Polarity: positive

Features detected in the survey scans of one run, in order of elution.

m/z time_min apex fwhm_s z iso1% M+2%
305.152 2.80 7.5e3 2 2 36 -
273.095 2.82 6.3e3 3 - - -
459.280 2.84 1.4e4 2 1 23 -
497.235 2.84 6.6e3 2 1 26 -
236.999 2.85 4.8e3 9 - - -
272.933 2.86 9.0e3 3 - - -
594.614 2.86 4.6e3 2 3 100 -
565.603 2.87 1.1e4 2 3 90 -
167.549 2.87 4.9e3 69 - - -
218.977 2.87 4.4e3 3 - - -
393.206 2.88 4.6e3 3 2 42 -
516.316 2.88 4.4e3 2 1 30 -
520.803 2.89 6.0e3 3 1 21 -
257.979 2.89 5.4e3 7 - - -
475.324 2.90 1.1e4 2 1 33 -
525.286 2.91 5.4e4 2 1 19 3
503.306 2.91 8.1e3 2 - - -
394.861 2.93 4.3e3 2 - - -
218.977 2.94 4.4e3 6 - - -
272.936 2.94 9.2e3 4 - - -
199.188 2.94 4.3e3 110 - - -
279.092 2.95 7.1e3 14 - - -
97.992 2.96 5.2e4 124 - - -
185.114 2.96 5.7e3 2 - - -
255.945 2.97 1.6e4 123 - - -
564.358 2.97 5.8e4 2 1 20 5
569.313 2.97 3.7e4 2 1 19 -
612.325 2.98 7.3e3 2 1 23 -
218.151 2.99 6.6e3 7 1 13 -
272.936 3.00 8.3e3 2 - - -
184.003 3.00 1.6e4 116 - - -
298.044 3.02 5.2e4 1 1 12 -
557.286 3.02 3.2e4 1 - - -
88.953 3.02 2.4e4 2 - - -
316.055 3.02 2.0e4 1 - - -
188.920 3.02 1.2e4 1 - - -
100.112 3.02 7.1e3 2 - - -
77.038 3.02 4.5e3 1 - - -
239.966 3.02 8.5e3 29 - - -
652.027 3.03 4.7e3 2 3 100 -
608.385 3.03 3.7e4 2 1 22 5
613.341 3.03 1.8e4 2 1 24 -
257.979 3.04 5.3e3 6 - - -
218.151 3.04 6.5e3 29 - - -
218.977 3.06 4.3e3 10 - - -
515.420 3.07 5.0e4 2 1 28 5
279.092 3.07 7.0e3 8 - - -
652.412 3.09 2.1e4 2 1 30 -
657.367 3.09 1.2e4 2 - - -
556.989 3.09 6.6e3 2 3 89 -
230.072 3.09 5.0e3 2 - - -
326.064 3.10 4.5e3 2 - - -
243.206 3.11 1.8e4 2 - - -
279.096 3.12 7.1e3 2 - - -
470.761 3.12 5.6e3 2 2 63 -
257.979 3.14 5.4e3 10 - - -
273.166 3.14 1.8e4 3 1 10 -
696.436 3.14 1.4e4 2 1 28 -
701.392 3.14 7.1e3 2 1 35 -
348.723 3.14 4.3e3 2 - - -
272.936 3.15 9.1e3 1 - - -
239.088 3.15 4.9e4 3 1 10 -
229.142 3.15 1.8e4 6 1 11 -
217.107 3.15 8.2e3 3 - - -
173.080 3.15 4.3e3 3 - - -
260.027 3.16 1.1e4 3 1 21 -
241.105 3.18 6.8e3 2 - - -
740.462 3.19 9.9e3 2 1 31 -
370.737 3.19 5.2e3 2 - - -
745.415 3.19 5.0e3 2 - - -
230.072 3.20 2.3e4 2 1 15 29
279.096 3.20 7.2e3 3 - - -
430.242 3.21 1.7e4 2 1 21 -
271.117 3.21 6.4e3 3 - - -
112.978 3.22 1.2e4 127 - - -
272.933 3.23 9.0e3 8 - - -
784.487 3.23 7.3e3 2 1 35 -
392.750 3.23 6.0e3 2 2 33 -
401.263 3.23 4.7e3 2 2 42 -
339.047 3.25 8.7e3 2 1 18 -
450.039 3.25 5.5e3 2 - - -
199.189 3.25 4.5e3 35 - - -
622.349 3.26 6.6e3 2 2 58 -
259.203 3.26 2.6e4 2 - - -
203.064 3.27 1.2e4 4 1 14 -
423.274 3.27 6.3e3 2 2 48 -
828.513 3.27 5.9e3 2 - - -
414.763 3.27 5.5e3 2 - - -
553.782 3.28 9.0e3 3 - - -
553.530 3.28 6.5e3 3 2 81 -
239.969 3.29 8.0e3 2 - - -
299.109 3.30 1.8e4 2 - - -
774.351 3.30 5.7e3 2 1 40 -
167.549 3.30 5.0e3 57 - - -
257.975 3.30 4.7e3 2 - - -
406.654 3.31 2.8e4 2 2 35 -
425.627 3.31 7.6e3 2 - - -
447.766 3.31 5.6e3 2 - - -
436.776 3.31 4.9e3 2 - - -
872.538 3.31 4.5e3 2 - - -
819.048 3.32 6.8e3 2 - - -
725.178 3.32 6.0e3 3 - - -
725.342 3.32 4.7e3 2 - - -
732.585 3.32 4.5e3 2 2 70 -
869.814 3.32 8.0e3 3 - - -
712.077 3.32 7.9e3 2 - - -
725.018 3.32 7.5e3 2 3 71 -
870.016 3.32 7.0e3 3 - - -
724.848 3.32 6.4e3 2 3 123 -
285.131 3.32 5.8e3 2 - - -
870.216 3.32 5.4e3 3 - - -
664.610 3.32 4.8e3 2 - - -
185.115 3.33 1.9e4 3 - - -
651.132 3.33 1.3e4 4 - - -
939.736 3.33 1.1e4 2 - - -
869.619 3.33 7.2e3 2 - - -
664.747 3.33 4.5e3 3 - - -
705.145 3.33 3.7e4 4 - - -
705.310 3.33 3.6e4 4 - - -
846.069 3.33 2.8e4 4 - - -
846.270 3.33 1.7e4 5 - - -
651.056 3.33 1.6e4 4 - - -
939.852 3.33 1.5e4 3 - - -
769.614 3.33 1.2e4 3 - - -
651.211 3.33 9.3e3 4 - - -
846.468 3.33 7.8e3 3 - - -
767.004 3.33 6.1e3 3 - - -
845.966 3.34 2.8e4 4 - - -
766.699 3.34 1.1e4 2 - - -
830.508 3.34 8.1e3 3 - - -
712.011 3.34 7.7e3 3 - - -
819.154 3.34 4.8e3 3 - - -
650.977 3.34 1.6e4 4 - - -
858.412 3.34 9.8e3 2 - - -
766.857 3.34 8.1e3 4 - - -
279.096 3.34 8.0e3 6 - - -
715.343 3.34 7.1e3 2 3 102 -
651.288 3.34 6.4e3 4 - - -
712.294 3.34 4.8e3 3 - - -
744.681 3.34 4.4e3 3 - - -
467.301 3.35 1.1e4 2 2 49 -
715.508 3.35 8.9e3 2 3 71 -
858.209 3.35 7.7e3 2 - - -
858.605 3.35 6.6e3 3 - - -
858.808 3.35 6.4e3 2 - - -
237.002 3.35 4.8e3 3 - - -
458.787 3.35 4.7e3 2 2 44 -
240.150 3.35 2.4e4 2 - - -
832.998 3.35 7.8e3 2 - - -
469.775 3.35 5.9e3 2 - - -
832.598 3.36 7.2e3 3 1 34 -
832.797 3.36 7.0e3 2 - - -
694.170 3.36 5.5e3 2 - - -
694.002 3.36 4.7e3 2 3 110 -
940.298 3.36 1.0e4 7 - - -
940.411 3.36 6.1e3 3 - - -
940.070 3.37 1.9e4 5 - - -
939.948 3.37 1.7e4 4 - - -
594.548 3.37 6.3e3 2 2 44 -
594.299 3.37 5.1e3 3 2 98 -
481.189 3.37 5.0e3 2 2 59 -
712.085 3.37 4.8e3 3 - - -
940.402 3.37 4.6e3 4 - - -
998.815 3.37 1.7e4 5 - - -
942.394 3.37 1.7e4 3 2 79 -
641.249 3.37 1.0e4 2 3 94 -
999.063 3.37 8.0e3 4 - - -
628.596 3.37 4.8e3 2 3 72 -
481.439 3.37 4.4e3 2 - - -
998.562 3.38 1.9e4 4 - - -
940.181 3.38 1.5e4 7 - - -
998.938 3.38 1.2e4 5 - - -
489.314 3.38 1.2e4 2 2 46 -
887.778 3.38 7.8e3 4 - - -
491.790 3.38 6.7e3 2 2 47 -
480.802 3.38 4.4e3 2 - - -
830.666 3.39 6.4e3 3 - - -
888.056 3.39 5.6e3 2 - - -
922.616 3.39 5.4e3 4 - - -
257.979 3.39 4.9e3 12 - - -
755.245 3.40 4.5e3 2 - - -
999.625 3.40 4.4e3 4 - - -
427.676 3.41 8.1e3 2 2 42 -
922.506 3.41 5.5e3 4 - - -
991.129 3.41 5.4e3 2 - - -
511.330 3.42 1.4e4 2 2 52 -
239.969 3.42 7.6e3 6 - - -
513.802 3.42 7.3e3 2 1 19 -
203.064 3.43 1.7e4 3 1 14 -
279.092 3.43 7.1e3 2 - - -
805.389 3.43 9.3e3 2 - - -
805.190 3.43 7.5e3 2 - - -
279.096 3.43 7.2e3 3 - - -
805.787 3.43 6.0e3 2 - - -
805.585 3.44 7.0e3 2 - - -
533.341 3.45 1.5e4 2 2 53 -
535.821 3.45 7.8e3 2 2 53 -
555.354 3.47 1.7e4 2 2 52 -
557.830 3.47 8.5e3 2 2 52 -
775.426 3.47 6.0e3 3 - - -
